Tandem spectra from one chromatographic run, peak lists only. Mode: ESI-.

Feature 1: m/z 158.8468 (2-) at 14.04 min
Mz = [51.151,59.013,66.063,83.050,97.066,98.859,114.949,115.076,116.928,130.276,135.290,158.847,167.462]
intensity = [1,1,1,1,11,1,1,6,1,1,1,100,1]

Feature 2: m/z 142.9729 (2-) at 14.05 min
Mz = [51.735,56.981,56.983,57.405,59.013,67.670,70.946,72.943,73.029,82.330,87.009,89.970,91.633,97.066,98.025,99.045,99.082,99.874,101.467,126.046,127.874,147.491]
intensity = [2,2,2,2,3,2,42,100,3,3,4,6,4,3,3,22,4,3,3,3,4,3]

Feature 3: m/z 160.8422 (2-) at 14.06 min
Mz = [160.842]
intensity = [100]

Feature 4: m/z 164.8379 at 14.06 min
Mz = [148.049,164.838]
intensity = [2,100]

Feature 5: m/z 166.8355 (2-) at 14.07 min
Mz = [148.973,166.836]
intensity = [3,100]

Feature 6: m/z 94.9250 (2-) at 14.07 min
Mz = [76.970,79.957,94.925]
intensity = [1,2,100]

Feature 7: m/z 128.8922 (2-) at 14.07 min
Mz = [85.029,111.045,128.892]
intensity = [5,1,100]

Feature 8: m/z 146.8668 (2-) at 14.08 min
Mz = [73.029,74.940,85.029,146.867]
intensity = [1,2,1,100]

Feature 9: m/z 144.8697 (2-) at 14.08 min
Mz = [59.013,72.943,74.940,83.050,99.082,101.061,127.040,135.352,144.870]
intensity = [1,4,3,5,1,8,1,1,100]

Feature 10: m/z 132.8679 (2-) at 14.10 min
Mz = [132.868,132.886]
intensity = [100,21]

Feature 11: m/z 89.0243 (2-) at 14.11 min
Mz = [71.013,87.009,89.024]
intensity = [2,2,100]

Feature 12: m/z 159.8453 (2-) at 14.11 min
Mz = [159.845,160.842]
intensity = [100,5]

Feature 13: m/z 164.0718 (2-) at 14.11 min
Mz = [72.009,91.055,103.055,147.045,164.072]
intensity = [34,5,2,100,67]

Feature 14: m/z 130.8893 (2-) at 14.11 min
Mz = [69.034,87.045,113.024,130.889]
intensity = [1,7,1,100]

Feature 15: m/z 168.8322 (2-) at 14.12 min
Mz = [56.223,91.632,91.635,125.097,126.904,168.832]
intensity = [1,3,2,1,3,100]

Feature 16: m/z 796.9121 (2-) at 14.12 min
Mz = [110.061,112.040,113.024,119.035,126.056,131.035,136.040,138.056,140.072,142.051,143.035,150.056,154.051,161.046,166.051,168.067,170.046,179.056,180.067,182.046,184.061,194.046,202.072,221.066,237.223,255.232,272.077,280.265,290.089,332.099,364.125,536.505,537.510,698.559,860.615,1558.836]
intensity = [4,16,56,14,17,4,12,23,4,8,22,13,100,20,15,15,10,25,7,4,10,4,11,10,4,11,43,15,5,15,14,52,8,14,17,4]

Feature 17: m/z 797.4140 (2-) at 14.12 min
Mz = [110.024,110.061,112.040,113.025,119.035,126.056,131.035,136.040,138.056,140.072,142.051,143.035,150.056,154.051,155.054,161.046,166.051,168.067,170.046,179.056,180.067,184.062,202.072,221.067,255.233,272.078,280.265,290.088,332.099,364.125,536.504,537.508,698.560,699.562,860.615,1559.852]
intensity = [5,4,19,54,13,20,4,9,28,5,4,19,9,100,4,22,6,16,14,22,5,12,15,12,5,28,9,10,13,14,43,24,4,4,12,6]

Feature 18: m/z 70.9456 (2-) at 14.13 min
Mz = [51.922,52.728,65.208,70.946]
intensity = [47,46,43,100]

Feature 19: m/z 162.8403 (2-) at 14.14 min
Mz = [162.839]
intensity = [100]

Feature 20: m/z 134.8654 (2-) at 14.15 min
Mz = [134.865,134.895,135.031]
intensity = [100,2,1]

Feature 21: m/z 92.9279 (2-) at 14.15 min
Mz = [92.928,93.035]
intensity = [100,2]

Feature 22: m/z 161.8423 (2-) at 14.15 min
Mz = [161.842,162.042,162.838]
intensity = [100,1,2]

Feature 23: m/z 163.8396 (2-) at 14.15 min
Mz = [72.009,91.055,103.055,147.045,163.840]
intensity = [32,5,3,100,49]

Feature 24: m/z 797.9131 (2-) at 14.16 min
Mz = [110.025,112.040,113.024,119.035,125.024,126.056,131.035,136.040,138.056,142.051,143.035,150.056,154.051,155.054,161.046,166.051,168.067,170.046,179.056,184.062,202.072,221.067,237.223,255.233,262.093,272.078,280.265,290.089,332.099,364.126,536.505,537.508,698.560,860.619,861.616,1559.846]
intensity = [3,19,52,11,4,14,4,14,33,9,20,10,100,5,18,14,13,17,21,12,14,9,3,9,4,40,14,5,8,10,47,24,8,4,10,10]

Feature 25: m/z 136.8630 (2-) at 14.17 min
Mz = [59.888,93.034,136.863]
intensity = [1,3,100]

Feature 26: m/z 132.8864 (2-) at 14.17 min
Mz = [132.868,132.886]
intensity = [100,23]

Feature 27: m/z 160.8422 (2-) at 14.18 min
Mz = [160.842,161.842]
intensity = [100,1]

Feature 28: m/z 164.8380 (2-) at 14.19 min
Mz = [72.009,148.049,164.838]
intensity = [2,6,100]

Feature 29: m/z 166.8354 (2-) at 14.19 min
Mz = [148.973,166.836,173.242]
intensity = [2,100,1]

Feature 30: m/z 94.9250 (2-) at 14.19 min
Mz = [79.957,94.925]
intensity = [2,100]

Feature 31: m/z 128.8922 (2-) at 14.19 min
Mz = [85.029,128.892]
intensity = [4,100]

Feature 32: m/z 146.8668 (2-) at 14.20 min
Mz = [85.029,146.867]
intensity = [1,100]

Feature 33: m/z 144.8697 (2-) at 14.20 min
Mz = [72.943,74.940,83.050,101.061,144.870]
intensity = [3,1,5,6,100]

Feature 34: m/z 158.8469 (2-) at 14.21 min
Mz = [97.066,115.076,158.847]
intensity = [6,3,100]

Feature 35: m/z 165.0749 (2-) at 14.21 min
Mz = [72.009,148.049,165.075]
intensity = [31,100,68]

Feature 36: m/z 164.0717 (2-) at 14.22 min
Mz = [72.009,91.055,103.055,147.045,164.072]
intensity = [33,6,4,100,64]

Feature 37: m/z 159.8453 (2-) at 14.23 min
Mz = [159.845,160.842]
intensity = [100,3]

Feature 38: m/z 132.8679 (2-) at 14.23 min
Mz = [132.868,132.886]
intensity = [100,26]

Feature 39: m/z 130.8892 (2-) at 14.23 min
Mz = [85.066,87.045,130.889]
intensity = [1,6,100]

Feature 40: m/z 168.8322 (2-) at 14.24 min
Mz = [126.903,168.832]
intensity = [1,100]

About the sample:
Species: Mus musculus
Mass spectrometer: Thermo Exactive Plus Orbitrap
Method: HILIC, negative mode
Genotype: wild type
Material: bone marrow-derived macrophages
Time: 9 h
Treatment: cystine starvation plus LPS
Sample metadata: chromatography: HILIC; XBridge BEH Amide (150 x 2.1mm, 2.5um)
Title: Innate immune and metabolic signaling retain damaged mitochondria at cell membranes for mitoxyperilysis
